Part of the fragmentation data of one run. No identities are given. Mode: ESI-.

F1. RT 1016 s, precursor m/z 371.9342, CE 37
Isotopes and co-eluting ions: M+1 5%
126.905/999; 236.017/27

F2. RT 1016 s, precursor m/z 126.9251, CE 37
126.905/999; 127.050/6

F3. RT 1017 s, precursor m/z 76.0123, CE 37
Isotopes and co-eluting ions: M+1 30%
63.315/128; 63.876/129; 72.404/285; 76.012/999

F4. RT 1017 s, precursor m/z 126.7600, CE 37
126.905/999

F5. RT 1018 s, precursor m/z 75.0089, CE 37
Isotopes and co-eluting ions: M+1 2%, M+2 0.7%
72.993/71; 75.009/999

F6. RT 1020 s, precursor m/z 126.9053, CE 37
126.905/999

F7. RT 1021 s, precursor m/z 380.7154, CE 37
71.054/20; 126.905/999; 380.717/102

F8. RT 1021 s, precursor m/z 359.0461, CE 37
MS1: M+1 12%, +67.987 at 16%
100.041/217; 140.034/18; 168.028/734; 359.046/999

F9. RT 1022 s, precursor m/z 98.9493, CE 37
82.954/44; 98.949/999

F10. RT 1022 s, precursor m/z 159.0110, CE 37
72.920/13; 73.099/19; 101.005/476; 115.021/14; 159.011/999

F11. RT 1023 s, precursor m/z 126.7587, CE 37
126.905/999

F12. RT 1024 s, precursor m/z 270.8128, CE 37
126.905/999; 270.814/45

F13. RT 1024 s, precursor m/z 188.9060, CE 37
63.518/229; 71.242/360; 71.246/999; 81.797/242; 93.299/254;
97.383/396; 97.388/341; 108.540/270; 123.330/258; 126.906/586

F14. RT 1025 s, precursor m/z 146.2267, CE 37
102.056/999; 128.036/441

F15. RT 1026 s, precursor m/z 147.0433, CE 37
102.056/299; 103.060/999; 129.039/577

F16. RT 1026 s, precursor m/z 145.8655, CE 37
102.056/999; 128.036/416

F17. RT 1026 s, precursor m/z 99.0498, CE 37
82.954/999; 99.047/135

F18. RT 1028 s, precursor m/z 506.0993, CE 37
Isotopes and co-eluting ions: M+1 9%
160.142/62; 168.028/328; 287.733/55; 359.047/999

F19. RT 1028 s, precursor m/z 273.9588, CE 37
51.967/290; 52.935/265; 71.061/999; 71.065/677; 84.939/321

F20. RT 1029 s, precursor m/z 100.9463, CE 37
84.952/42; 100.946/999

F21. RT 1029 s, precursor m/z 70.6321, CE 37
52.748/967; 55.195/841; 57.097/912; 57.801/853; 58.469/922;
59.056/816; 61.966/999; 62.503/899; 67.562/893; 67.566/890

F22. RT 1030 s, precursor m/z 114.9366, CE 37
52.330/28; 73.011/37; 74.735/25; 114.937/999

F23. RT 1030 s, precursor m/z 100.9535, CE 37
84.951/999

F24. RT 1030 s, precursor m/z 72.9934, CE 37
55.677/215; 66.000/206; 68.784/213; 72.993/999

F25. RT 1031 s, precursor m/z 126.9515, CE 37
126.905/999

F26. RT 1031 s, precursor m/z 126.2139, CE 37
87.965/271; 93.697/276; 126.210/999

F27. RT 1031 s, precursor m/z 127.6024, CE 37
51.993/531; 66.085/771; 82.030/999; 125.963/636

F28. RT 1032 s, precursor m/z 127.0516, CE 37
126.905/999

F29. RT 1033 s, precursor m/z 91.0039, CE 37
72.786/999; 73.749/694; 88.540/827

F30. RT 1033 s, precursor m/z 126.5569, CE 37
126.905/999; 127.049/6

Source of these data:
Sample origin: Mus musculus
Mass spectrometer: Thermo Q Exactive Plus Orbitrap
Preparation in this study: Hepatocytes extracted on dry ice with 80:20 methanol:water, dried, reconstituted in acetonitrile:methanol:water; mixed mode HILICpak VT50 2D column, Q Exactive Plus, negative ESI, full MS 65-975 m/z.
Time: 60 min after glutamine
Treatment: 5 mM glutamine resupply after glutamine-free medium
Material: primary hepatocytes
Genotype: wild type
This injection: chromatography: Other; HILICpak VT50 2D column (150 mm x 2.0 mm, 5 µm particle size, Shodex, Japan)
Title: GLS2KO vs WT mouse hepatocytes
